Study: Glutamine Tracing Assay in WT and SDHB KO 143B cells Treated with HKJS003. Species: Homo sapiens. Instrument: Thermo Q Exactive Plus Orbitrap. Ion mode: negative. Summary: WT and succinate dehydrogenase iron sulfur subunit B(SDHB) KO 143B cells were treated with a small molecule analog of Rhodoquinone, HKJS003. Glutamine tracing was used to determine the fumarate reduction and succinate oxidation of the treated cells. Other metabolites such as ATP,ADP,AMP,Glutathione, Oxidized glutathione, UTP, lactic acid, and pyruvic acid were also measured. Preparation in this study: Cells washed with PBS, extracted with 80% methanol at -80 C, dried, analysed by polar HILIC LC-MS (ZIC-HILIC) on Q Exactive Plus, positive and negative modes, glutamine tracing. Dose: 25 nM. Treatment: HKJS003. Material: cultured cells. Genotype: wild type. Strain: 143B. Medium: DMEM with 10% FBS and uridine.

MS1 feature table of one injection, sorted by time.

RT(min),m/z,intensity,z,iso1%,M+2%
12.59,181.051,6.8e4,-,-,-
12.59,264.101,6.5e4,-,-,-
12.59,268.096,6.5e4,-,-,-
12.59,250.085,6.3e4,-,-,-
12.59,92.013,6.2e4,-,-,-
12.59,226.110,6.2e4,-,-,-
12.59,163.051,5.8e4,-,-,-
12.59,121.003,5.6e4,-,-,-
12.61,117.020,3.1e5,-,-,-
12.61,197.083,8.1e4,-,-,-
12.61,131.043,7.6e4,-,-,-
12.61,92.032,6.9e4,-,-,-
12.61,160.070,6.3e4,-,-,-
12.61,172.105,6.3e4,-,-,-
12.61,134.054,5.7e4,-,-,-
12.64,93.000,6.4e4,-,-,-
12.64,183.138,5.8e4,-,-,-
12.64,160.892,5.7e4,-,-,-
12.66,211.134,6.0e4,-,-,-
12.68,164.065,8.4e4,-,-,-
12.68,171.031,6.3e4,-,-,-
12.71,117.020,2.4e5,-,-,-
12.71,178.062,2.0e5,-,-,-
12.71,118.004,1.2e5,-,-,-
12.71,84.019,1.1e5,-,-,-
12.71,97.003,9.4e4,-,-,-
12.71,189.041,9.3e4,-,-,-
12.71,108.032,7.9e4,-,-,-
12.71,135.039,7.8e4,-,-,-
12.71,194.057,7.3e4,-,-,-
12.71,180.041,6.9e4,-,-,-
12.71,200.173,6.8e4,-,-,-
12.71,164.057,6.4e4,-,-,-
12.71,84.027,6.3e4,-,-,-
12.71,143.045,6.3e4,-,-,-
12.71,124.014,6.1e4,-,-,-
12.71,186.067,6.1e4,-,-,-
12.71,195.067,6.0e4,-,-,-
12.71,72.992,6.0e4,-,-,-
12.71,93.045,6.0e4,-,-,-
12.71,215.057,5.9e4,-,-,-
12.71,224.916,5.7e4,-,-,-
12.73,176.082,1.5e5,-,-,-
12.73,215.094,1.1e5,-,-,-
12.73,79.029,9.9e4,-,-,-
12.73,212.057,9.6e4,-,-,-
12.73,172.070,9.4e4,-,-,-
12.73,187.073,9.3e4,-,-,-
12.73,144.019,8.6e4,-,-,-
12.73,178.073,8.2e4,-,-,-
12.73,174.041,8.2e4,-,-,-
12.73,182.056,8.0e4,-,-,-
12.73,188.082,7.2e4,-,-,-
12.73,96.044,6.8e4,-,-,-
12.73,119.043,6.1e4,-,-,-
12.73,176.065,5.7e4,-,-,-
12.76,197.083,9.7e4,-,-,-
12.76,206.068,8.3e4,-,-,-
12.76,161.913,6.8e4,-,-,-
12.76,137.071,6.3e4,-,-,-
12.76,140.965,6.2e4,-,-,-
12.76,139.014,5.9e4,-,-,-
12.76,156.041,5.7e4,-,-,-
12.80,89.036,7.1e4,-,-,-
12.80,121.059,5.8e4,-,-,-
12.83,115.920,5.5e4,-,-,-
12.85,131.090,6.5e4,-,-,-
12.85,144.074,5.9e4,-,-,-
12.85,156.066,5.6e4,-,-,-
12.85,84.989,5.5e4,-,-,-
12.88,74.992,1.8e5,-,-,-
12.88,154.946,1.2e5,-,-,-
12.88,187.073,5.8e4,-,-,-
12.90,117.020,2.2e5,-,-,-
12.90,239.105,1.3e5,-,-,-
12.90,158.054,9.5e4,-,-,-
12.90,178.073,8.5e4,-,-,-
12.90,192.077,8.3e4,-,-,-
12.90,172.070,8.2e4,-,-,-
12.90,215.068,7.9e4,-,-,-
12.90,186.067,7.8e4,-,-,-
12.90,197.058,7.5e4,-,-,-
12.90,93.045,7.0e4,-,-,-
12.90,99.008,6.8e4,-,-,-
12.90,218.104,6.7e4,-,-,-
12.90,206.068,6.4e4,-,-,-
12.90,176.065,6.3e4,-,-,-
12.90,156.077,6.1e4,-,-,-
12.90,137.071,5.5e4,-,-,-
12.92,195.086,2.5e5,-,-,-
12.92,178.062,1.9e5,-,-,-
12.92,235.079,1.1e5,-,-,-
12.92,112.003,7.2e4,-,-,-
12.92,112.998,6.1e4,-,-,-
12.92,140.034,5.9e4,-,-,-
12.97,241.092,6.5e4,-,-,-
12.98,293.064,1.0e5,-,-,-
13.00,169.123,7.1e4,-,-,-
13.00,133.013,6.8e4,-,-,-
13.00,133.991,6.3e4,-,-,-
13.00,106.044,6.2e4,-,-,-
13.00,141.055,5.6e4,-,-,-
13.02,111.008,7.0e4,-,-,-
13.02,143.045,6.0e4,-,-,-
13.02,130.050,5.7e4,-,-,-
13.02,170.996,5.5e4,-,-,-
13.04,140.071,7.3e4,-,-,-
13.04,186.157,6.7e4,-,-,-
13.04,92.928,6.2e4,-,-,-
13.07,117.020,2.1e5,-,-,-
13.07,93.045,6.8e4,-,-,-
13.07,92.013,6.0e4,-,-,-
13.09,219.007,6.4e4,-,-,-
13.09,194.057,5.6e4,-,-,-
13.14,93.000,6.3e4,-,-,-
13.16,74.992,1.8e5,-,-,-
13.16,172.970,6.4e4,-,-,-
13.19,94.003,3.1e5,-,-,-
13.19,117.020,3.0e5,-,-,-
13.19,168.041,1.0e5,-,-,-
13.19,180.041,8.9e4,-,-,-
13.19,109.003,8.7e4,-,-,-
13.19,136.014,8.1e4,-,-,-
13.19,136.949,7.9e4,-,-,-
13.19,218.104,7.8e4,-,-,-
13.19,215.068,7.7e4,-,-,-
13.19,139.014,7.6e4,-,-,-
13.19,122.071,7.5e4,-,-,-
13.19,137.054,7.3e4,-,-,-
13.19,112.003,6.9e4,-,-,-
13.19,131.043,6.9e4,-,-,-
13.19,221.068,6.8e4,-,-,-
13.19,124.014,6.3e4,-,-,-
13.19,125.071,6.0e4,-,-,-
13.19,187.081,5.9e4,-,-,-
13.19,215.057,5.8e4,-,-,-
13.21,146.046,9.9e4,-,-,-
13.21,118.950,8.2e4,-,-,-
13.21,187.073,7.5e4,-,-,-
13.21,167.045,6.7e4,-,-,-
13.21,196.910,6.1e4,-,-,-
13.21,217.084,6.1e4,-,-,-
13.21,206.068,5.9e4,-,-,-
13.24,158.943,8.7e4,-,-,-
13.24,150.001,6.0e4,-,-,-
13.24,216.928,5.6e4,-,-,-
13.29,176.941,7.3e4,-,-,-
13.33,117.020,2.1e5,-,-,-
13.33,84.989,5.8e4,-,-,-
13.36,156.041,5.6e4,-,-,-
13.38,161.913,7.6e4,-,-,-
13.45,117.020,2.0e5,-,-,-
13.45,172.105,6.7e4,-,-,-
13.45,207.088,6.4e4,-,-,-
13.45,144.019,5.6e4,-,-,-
13.48,140.034,6.6e4,-,-,-
13.48,80.010,6.5e4,-,-,-
13.48,180.989,5.7e4,-,-,-
13.50,186.157,6.7e4,-,-,-
13.50,118.932,5.6e4,-,-,-
13.53,112.936,2.5e5,-,-,-
13.55,130.050,5.7e4,-,-,-
13.58,72.992,6.0e4,-,-,-
13.60,76.003,1.3e5,-,-,-
13.60,118.004,7.9e4,-,-,-
13.60,109.003,6.9e4,-,-,-
13.60,164.065,6.7e4,-,-,-
13.60,201.089,6.7e4,-,-,-
13.60,92.032,6.3e4,-,-,-
13.60,112.003,6.1e4,-,-,-
13.60,196.910,5.8e4,-,-,-
13.60,149.060,5.5e4,-,-,-
13.60,124.014,5.5e4,-,-,-
13.62,84.019,9.4e4,-,-,-
13.62,136.014,6.3e4,-,-,-
13.62,84.027,6.3e4,-,-,-
13.62,164.057,6.2e4,-,-,-
13.62,186.067,5.7e4,-,-,-
13.62,217.084,5.6e4,-,-,-
13.65,123.038,8.1e4,-,-,-
13.65,207.088,7.0e4,-,-,-
13.65,144.074,6.2e4,-,-,-
13.65,194.057,6.2e4,-,-,-
13.67,94.040,9.1e4,-,-,-
13.67,143.045,5.8e4,-,-,-
13.70,151.039,8.1e4,-,-,-
13.70,156.066,5.8e4,-,-,-
13.82,117.020,1.6e5,-,-,-
13.84,219.007,7.9e4,-,-,-
13.84,136.039,7.1e4,-,-,-
13.84,89.036,6.1e4,-,-,-
13.86,93.000,7.2e4,-,-,-
13.86,211.134,6.0e4,-,-,-
13.86,84.989,5.8e4,-,-,-
13.86,186.067,5.7e4,-,-,-
13.86,125.060,5.5e4,-,-,-
13.91,117.020,2.4e5,-,-,-
13.91,197.083,9.6e4,-,-,-
13.91,146.046,7.3e4,-,-,-
13.91,197.058,7.1e4,-,-,-
13.91,187.081,6.8e4,-,-,-
13.91,215.068,6.6e4,-,-,-
13.91,181.051,6.5e4,-,-,-
13.91,108.032,6.4e4,-,-,-
13.91,194.057,6.2e4,-,-,-
13.91,174.030,5.9e4,-,-,-
13.91,245.079,5.5e4,-,-,-
13.91,131.043,5.5e4,-,-,-
13.91,119.043,5.5e4,-,-,-
13.94,178.073,6.3e4,-,-,-
13.96,105.037,7.6e4,-,-,-
13.96,72.992,6.5e4,-,-,-
14.01,180.989,5.8e4,-,-,-
14.03,96.959,5.8e4,-,-,-
14.06,182.964,6.4e4,-,-,-
14.06,80.010,5.7e4,-,-,-
14.08,119.043,5.8e4,-,-,-
14.11,146.046,8.8e4,-,-,-
14.11,137.071,7.4e4,-,-,-
14.11,132.031,7.1e4,-,-,-
14.11,152.071,5.9e4,-,-,-
14.11,92.032,5.7e4,-,-,-
14.13,117.020,2.4e5,-,-,-
14.13,143.045,6.1e4,-,-,-
14.15,84.019,1.3e5,-,-,-
14.15,141.066,7.6e4,-,-,-
14.15,106.044,6.5e4,-,-,-
14.15,216.052,6.0e4,-,-,-
14.18,118.950,6.8e4,-,-,-
14.20,119.035,9.7e4,-,-,-
14.20,72.992,7.6e4,-,-,-
14.20,165.066,6.0e4,-,-,-
14.23,192.077,1.1e5,-,-,-
14.23,112.003,7.8e4,-,-,-
14.23,164.115,6.1e4,-,-,-
14.28,109.003,1.1e5,-,-,-
14.28,174.041,9.6e4,-,-,-
14.28,172.070,8.6e4,-,-,-
14.28,182.056,8.5e4,-,-,-
14.28,217.084,8.0e4,-,-,-
14.28,201.089,7.7e4,-,-,-
14.28,84.027,7.4e4,-,-,-
14.28,92.032,6.8e4,-,-,-
14.28,89.036,6.0e4,-,-,-
14.28,163.039,5.5e4,-,-,-
14.30,203.057,1.7e5,-,-,-
14.30,144.019,8.9e4,-,-,-
14.30,180.041,8.5e4,-,-,-
14.30,216.853,8.0e4,-,-,-
14.30,156.041,8.0e4,-,-,-
14.30,178.073,7.9e4,-,-,-
14.30,123.038,7.8e4,-,-,-
14.30,167.045,7.1e4,-,-,-
14.30,164.057,7.0e4,-,-,-
14.30,122.071,6.9e4,-,-,-
14.30,108.032,6.9e4,-,-,-
14.30,168.077,6.7e4,-,-,-
14.30,187.073,6.6e4,-,-,-
14.30,121.003,6.4e4,-,-,-
14.30,121.059,6.3e4,-,-,-
14.30,281.116,6.3e4,-,-,-
14.30,197.058,6.2e4,-,-,-
14.30,95.060,6.1e4,-,-,-
14.32,183.138,6.9e4,-,-,-
14.32,149.060,6.0e4,-,-,-
14.35,227.068,7.9e4,-,-,-
14.35,221.068,6.3e4,-,-,-
14.37,117.020,2.2e5,-,-,-
14.37,130.050,6.2e4,-,-,-
14.37,149.082,5.9e4,-,-,-
14.40,160.070,8.3e4,-,-,-
14.40,215.068,8.2e4,-,-,-
14.40,137.071,6.3e4,-,-,-
14.40,125.060,6.0e4,-,-,-
14.40,195.067,5.5e4,-,-,-
14.42,196.910,5.6e4,-,-,-
14.42,156.066,5.6e4,-,-,-
14.47,118.950,6.4e4,-,-,-
14.47,80.010,5.6e4,-,-,-
14.59,117.020,1.9e5,-,-,-
14.59,109.003,7.1e4,-,-,-
14.59,92.032,5.9e4,-,-,-
14.59,154.959,5.5e4,-,-,-
14.64,180.989,5.6e4,-,-,-
14.66,136.891,6.2e4,-,-,-
14.66,195.033,6.1e4,-,-,-
14.71,99.008,6.7e4,-,-,-
14.76,216.052,6.1e4,-,-,-
14.76,196.910,5.7e4,-,-,-
14.78,72.992,7.9e4,-,-,-
14.78,106.036,7.2e4,-,-,-
14.78,93.045,7.0e4,-,-,-
14.78,122.071,6.8e4,-,-,-
14.78,108.032,5.5e4,-,-,-
14.81,96.959,5.9e4,-,-,-
14.83,93.000,7.9e4,-,-,-
14.83,168.102,5.8e4,-,-,-
14.83,156.066,5.8e4,-,-,-
14.88,112.003,6.9e4,-,-,-
14.88,188.082,6.9e4,-,-,-
14.88,174.030,6.2e4,-,-,-
14.90,219.007,8.2e4,-,-,-
14.90,164.057,7.5e4,-,-,-
14.90,188.046,6.3e4,-,-,-
14.90,119.043,6.2e4,-,-,-
14.90,121.003,6.1e4,-,-,-
14.90,130.050,5.7e4,-,-,-
14.93,160.070,8.0e4,-,-,-
14.93,178.073,7.7e4,-,-,-
14.93,186.041,7.2e4,-,-,-
14.93,176.065,6.8e4,-,-,-
14.93,105.037,6.7e4,-,-,-
14.95,74.992,2.5e5,-,-,-
14.95,197.058,8.1e4,-,-,-
14.95,195.067,5.7e4,-,-,-
15.02,140.071,6.5e4,-,-,-
15.05,109.003,9.8e4,-,-,-
15.05,130.058,8.7e4,-,-,-
15.05,186.157,7.3e4,-,-,-
15.05,187.081,5.7e4,-,-,-
15.10,154.959,6.5e4,-,-,-
15.12,117.020,3.3e5,-,-,-
15.12,122.967,9.2e4,-,-,-
15.12,124.014,8.8e4,-,-,-
15.12,132.031,8.5e4,-,-,-
15.12,204.052,7.7e4,-,-,-
15.12,176.065,7.3e4,-,-,-
15.12,136.891,6.5e4,-,-,-
15.12,121.003,6.3e4,-,-,-
15.12,209.068,6.1e4,-,-,-
15.12,181.072,6.1e4,-,-,-
15.12,118.932,5.5e4,-,-,-
15.14,105.037,9.3e4,-,-,-
15.14,190.081,7.2e4,-,-,-
15.14,149.060,5.7e4,-,-,-
15.17,156.066,6.6e4,-,-,-
15.17,121.059,6.3e4,-,-,-
15.19,119.043,6.8e4,-,-,-
15.19,158.089,6.6e4,-,-,-
15.19,219.007,6.6e4,-,-,-
15.22,182.963,5.7e4,-,-,-
15.22,211.134,5.5e4,-,-,-
15.27,117.020,2.4e5,-,-,-
15.31,116.079,8.1e4,-,-,-
15.31,111.008,5.9e4,-,-,-
15.34,109.003,1.6e5,-,-,-
15.34,156.041,1.2e5,-,-,-
15.34,72.992,1.2e5,-,-,-
15.34,112.998,9.1e4,-,-,-
15.34,139.061,7.3e4,-,-,-
15.34,172.105,7.1e4,-,-,-
15.34,102.018,6.9e4,-,-,-
15.34,181.051,6.3e4,-,-,-
15.34,152.071,6.1e4,-,-,-
15.34,125.071,5.6e4,-,-,-
15.41,105.037,6.9e4,-,-,-
15.43,174.078,2.7e5,-,-,-
15.43,212.094,2.5e5,-,-,-
15.43,169.051,2.3e5,-,-,-
15.43,213.089,2.3e5,-,-,-
15.43,119.060,2.2e5,-,-,-
15.43,230.105,2.2e5,-,-,-
15.43,185.046,2.2e5,-,-,-
15.43,211.073,2.0e5,-,-,-
15.43,158.072,1.8e5,-,-,-
15.43,212.057,1.5e5,-,-,-
15.43,160.070,1.1e5,-,-,-
15.43,187.073,1.0e5,-,-,-
15.43,145.040,9.6e4,-,-,-
15.43,207.052,8.8e4,-,-,-
15.43,197.057,8.1e4,-,-,-
15.43,254.105,7.9e4,-,-,-
15.43,192.088,7.4e4,-,-,-
15.43,151.070,7.0e4,-,-,-
15.43,195.052,6.5e4,-,-,-
15.43,283.095,6.3e4,-,-,-
15.44,252.101,9.3e4,-,-,-
15.46,138.030,4.0e5,-,-,-
15.46,205.073,3.8e5,-,-,-
15.46,184.062,3.8e5,-,-,-
15.46,179.057,3.8e5,-,-,-
15.46,228.089,3.7e5,-,-,-
15.46,174.067,3.4e5,-,-,-
15.46,210.078,3.3e5,-,-,-
15.46,176.046,3.3e5,-,-,-
15.46,159.030,2.9e5,-,-,-
15.46,161.082,2.9e5,-,-,-
15.46,160.062,2.9e5,-,-,-
15.46,89.013,2.8e5,-,-,-
15.46,225.089,2.8e5,1,5,26
15.46,156.056,2.7e5,-,-,-
15.46,199.062,2.7e5,-,-,-
15.46,142.040,2.5e5,-,-,-
15.46,146.054,2.5e5,-,-,-
15.46,232.084,2.3e5,1,4,-
15.46,96.055,2.2e5,-,-,-
15.46,191.093,2.2e5,-,-,-
15.46,203.093,2.2e5,-,-,-
15.46,241.084,2.1e5,1,5,21
15.46,229.084,2.1e5,1,4,-
